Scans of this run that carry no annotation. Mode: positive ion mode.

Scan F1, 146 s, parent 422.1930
162.021:229 179.047:789 181.042:229 209.076:244 235.096:249 293.154:200 294.124:219 308.090:473 322.143:190 422.191:999

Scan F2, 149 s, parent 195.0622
85.069:251 87.092:185 105.033:174 105.070:161 107.088:168 123.042:239 136.067:155 151.042:155 153.097:185 195.062:999

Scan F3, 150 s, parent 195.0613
99.041:115 110.063:102 127.073:78 136.074:139 136.092:86 137.056:92 152.118:81 173.990:84 179.105:84 195.062:999

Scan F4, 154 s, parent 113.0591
112.880:137 113.060:999 113.096:188 113.330:127

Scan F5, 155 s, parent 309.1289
103.057:152 111.083:132 136.118:152 153.107:173 154.125:128 203.062:173 290.135:156 290.167:136 293.213:136 309.130:999

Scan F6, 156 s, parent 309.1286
97.101:87 107.086:99 140.959:82 149.095:82 161.091:112 167.094:80 236.136:94 307.111:85 307.168:134 309.131:999

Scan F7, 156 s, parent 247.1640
115.052:290 169.087:640 172.123:265 186.113:265 187.007:265 201.125:239 205.119:282 211.138:418 229.105:239 247.164:999

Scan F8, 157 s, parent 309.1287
95.084:97 128.079:104 166.970:127 238.151:101 253.128:114 268.163:104 291.154:124 301.690:141 307.158:127 309.131:999

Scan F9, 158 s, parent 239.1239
95.069:112 99.046:112 153.046:112 163.078:164 175.045:122 181.123:122 197.119:187 221.166:122 223.131:131 239.124:999

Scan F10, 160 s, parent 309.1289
113.078:71 135.043:89 139.045:76 161.061:69 165.066:89 259.232:76 264.161:76 277.051:71 307.149:154 309.132:999

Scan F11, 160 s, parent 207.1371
95.084:999 97.907:555 123.081:851 133.099:555 152.062:518 163.133:537 171.092:647 189.120:537 191.142:740 207.141:721

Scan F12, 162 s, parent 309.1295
124.025:92 142.084:75 151.074:77 205.117:80 238.099:82 275.085:80 275.151:77 292.161:92 307.153:177 309.133:999

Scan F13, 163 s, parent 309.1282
133.059:125 133.101:150 139.052:180 149.075:146 165.127:121 211.801:138 215.086:113 249.097:134 307.157:188 309.130:999

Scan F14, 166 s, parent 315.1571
120.081:254 121.080:242 149.061:341 211.076:523 237.088:329 241.085:392 279.139:999 280.141:456 297.150:733 298.151:325

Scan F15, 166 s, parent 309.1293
144.102:122 152.081:108 157.140:129 191.181:146 216.119:115 228.087:115 266.012:111 290.105:108 302.196:132 309.131:999

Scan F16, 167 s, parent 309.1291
135.086:134 153.100:130 173.132:145 175.077:153 201.997:157 205.119:130 257.986:134 268.150:134 293.171:142 309.133:999

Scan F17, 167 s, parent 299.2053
95.047:95 98.974:106 111.081:220 127.109:98 189.136:244 237.119:98 263.129:144 280.098:106 297.131:98 299.208:999

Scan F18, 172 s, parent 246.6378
76.040:471 116.015:595 144.013:314 146.069:297 162.021:999 162.114:339 175.080:322 193.122:471 211.132:503 212.137:347

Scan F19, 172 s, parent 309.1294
99.085:164 127.110:122 163.107:110 167.063:118 181.051:105 205.154:118 249.108:118 272.972:126 307.152:215 309.131:999

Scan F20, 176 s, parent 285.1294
97.063:232 106.054:268 113.056:507 143.056:253 144.063:297 161.096:239 266.067:246 267.160:232 268.111:246 285.131:999

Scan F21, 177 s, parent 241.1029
95.059:101 119.085:113 121.101:101 135.079:91 173.056:120 183.104:107 207.132:107 216.971:113 225.150:145 241.105:999

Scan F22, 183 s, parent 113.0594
95.039:77 113.060:999

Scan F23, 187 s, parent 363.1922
95.085:157 150.135:145 155.142:272 181.045:231 185.152:999 186.158:227 309.203:164 345.177:145 346.172:168 363.192:552

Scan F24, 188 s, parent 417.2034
167.066:337 187.077:240 205.085:234 303.100:999 304.098:192 323.125:213 330.106:487 383.146:485 401.160:491 417.204:643

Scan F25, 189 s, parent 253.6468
76.039:180 85.028:108 116.017:418 144.012:302 144.101:193 162.021:999 163.022:149 164.016:80 186.130:90 245.136:101

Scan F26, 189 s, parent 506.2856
85.028:141 163.076:112 167.142:192 181.059:130 211.167:130 265.132:146 269.172:346 270.180:186 271.146:125 506.286:999

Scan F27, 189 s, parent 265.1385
97.065:121 123.080:154 185.125:118 202.059:106 209.121:112 217.088:148 221.044:106 249.113:118 249.151:250 265.139:999

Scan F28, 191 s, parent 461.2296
158.108:242 177.093:226 193.123:326 233.079:247 247.165:263 253.139:284 265.167:363 350.186:268 409.226:242 461.230:999

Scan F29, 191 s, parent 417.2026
189.031:316 191.079:212 223.824:230 249.151:293 281.139:258 303.102:999 314.174:264 327.195:207 337.154:218 417.200:729

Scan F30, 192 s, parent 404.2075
158.092:336 162.026:318 177.085:389 191.106:327 197.133:345 211.135:628 289.159:398 332.145:318 386.197:398 404.209:999

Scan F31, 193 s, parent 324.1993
95.045:410 111.048:461 113.061:999 146.011:500 173.096:423 181.053:538 225.146:435 264.121:423 307.140:423 317.077:423

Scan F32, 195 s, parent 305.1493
113.059:999 162.048:200 167.054:210 169.095:190 174.156:195 188.087:195 217.103:195 219.121:200 296.123:200 303.125:200

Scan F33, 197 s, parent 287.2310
105.035:258 113.061:754 114.067:213 127.109:239 184.168:999 185.174:309 211.076:226 241.106:219 253.153:239 255.173:322

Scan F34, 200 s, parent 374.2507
111.086:54 135.114:75 149.132:112 153.132:85 171.136:157 181.158:108 199.168:178 297.169:44 360.180:68 374.253:999

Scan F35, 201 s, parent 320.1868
99.080:652 143.110:189 162.020:279 175.114:189 181.159:699 199.168:999 223.118:216 289.136:200 303.154:258 320.189:946

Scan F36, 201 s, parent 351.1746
111.096:216 183.109:200 187.062:194 189.135:211 197.102:184 249.082:189 333.206:200 334.163:194 339.154:194 351.176:999

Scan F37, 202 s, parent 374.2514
85.026:102 123.111:123 143.989:105 169.071:96 171.137:172 175.123:134 181.155:114 185.130:99 247.115:126 374.252:999

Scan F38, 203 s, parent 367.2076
209.115:172 245.134:136 251.123:328 252.125:194 309.168:180 335.120:109 349.203:128 351.212:123 365.192:156 367.207:999

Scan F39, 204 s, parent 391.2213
99.075:208 107.082:262 179.048:390 195.174:422 213.184:999 255.054:219 297.137:230 333.165:198 389.240:203 391.224:956

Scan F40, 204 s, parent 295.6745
99.079:624 139.050:409 162.020:999 191.081:352 211.077:409 217.123:465 223.094:409 255.158:590 279.162:375 279.198:681

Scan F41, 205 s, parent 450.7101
104.108:631 119.113:221 135.079:310 184.072:999 189.099:205 296.678:189 354.682:221 433.225:368 441.704:263 450.714:725

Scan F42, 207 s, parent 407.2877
109.065:413 123.081:471 151.083:379 208.071:482 265.139:436 286.153:459 307.194:390 389.195:471 405.191:827 407.292:999

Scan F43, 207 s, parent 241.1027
113.101:175 137.042:187 154.124:219 161.132:137 195.141:131 210.078:137 223.135:162 224.152:125 225.153:237 241.103:999

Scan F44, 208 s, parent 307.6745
97.030:648 127.114:596 162.021:614 164.062:736 175.135:631 179.045:999 192.082:648 205.125:631 230.137:648 299.150:631

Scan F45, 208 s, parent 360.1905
95.085:381 122.028:457 141.091:322 163.075:360 223.170:274 241.178:317 307.186:263 325.196:301 342.187:494 360.194:999

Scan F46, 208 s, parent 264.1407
113.060:999 163.082:306 168.112:252 173.064:270 173.131:279 183.112:315 187.074:261 189.129:279 213.041:270 242.116:315

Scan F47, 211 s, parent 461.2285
99.059:271 145.061:415 178.019:397 195.043:481 201.048:247 233.083:265 237.110:662 267.196:451 402.132:283 459.222:999

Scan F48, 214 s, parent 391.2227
125.058:725 161.132:686 184.069:725 196.108:686 197.124:705 275.158:686 321.143:705 374.196:745 375.249:784 389.186:999

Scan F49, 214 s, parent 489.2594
163.059:278 171.110:270 185.133:373 243.121:293 254.044:309 255.131:293 349.176:333 453.291:373 471.254:293 487.240:999

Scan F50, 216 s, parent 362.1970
99.081:397 135.081:117 187.147:137 205.161:202 206.160:136 223.169:579 224.171:148 241.179:806 242.180:131 362.199:999

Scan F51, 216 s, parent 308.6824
99.084:335 131.047:396 162.023:776 169.058:463 173.096:658 220.167:430 291.195:346 300.180:391 307.165:999 308.684:352

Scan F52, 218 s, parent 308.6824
85.028:693 107.088:635 162.020:999 179.051:670 185.054:529 255.137:494 273.177:552 298.200:623 300.186:647 307.162:764

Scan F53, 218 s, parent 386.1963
95.049:116 122.026:109 132.011:232 168.100:118 226.089:135 249.182:146 272.095:999 273.098:201 274.111:135 386.198:504

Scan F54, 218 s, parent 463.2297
107.050:414 155.087:436 229.104:414 261.137:404 278.181:521 281.153:436 283.162:946 317.098:425 461.253:457 463.226:999

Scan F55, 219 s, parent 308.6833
143.109:530 162.022:999 172.091:500 179.046:726 179.076:621 220.168:560 229.127:514 273.150:605 287.206:530 300.153:484

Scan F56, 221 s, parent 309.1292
116.018:126 117.094:140 125.094:188 161.136:128 162.023:146 179.049:254 179.132:143 290.209:183 291.214:140 309.129:999

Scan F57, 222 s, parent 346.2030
95.085:298 99.080:606 162.023:627 193.025:244 195.171:218 225.184:771 241.165:330 309.207:292 311.222:340 346.205:999

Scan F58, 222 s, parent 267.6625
116.016:365 144.010:331 153.075:241 157.080:227 162.023:999 177.035:220 233.092:248 249.137:262 251.164:262 266.126:303

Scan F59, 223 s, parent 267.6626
97.101:333 116.017:435 141.055:333 144.011:500 162.023:999 162.111:342 171.066:435 195.177:370 214.158:527 259.149:592

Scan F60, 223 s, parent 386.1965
119.087:329 122.029:251 133.101:296 167.108:407 169.053:257 175.131:273 180.116:223 265.176:971 367.264:514 386.200:999

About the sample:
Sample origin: Homo sapiens
MS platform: maXis
Study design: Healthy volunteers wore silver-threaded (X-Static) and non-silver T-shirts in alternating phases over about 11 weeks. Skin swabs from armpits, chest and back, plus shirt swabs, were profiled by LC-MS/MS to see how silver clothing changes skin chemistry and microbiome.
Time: Week 3
Method: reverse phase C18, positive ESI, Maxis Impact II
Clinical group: healthy
Material: skin swab, armpit
Dataset: Lululemon clothes study
Keywords: clothes, beauty
MassIVE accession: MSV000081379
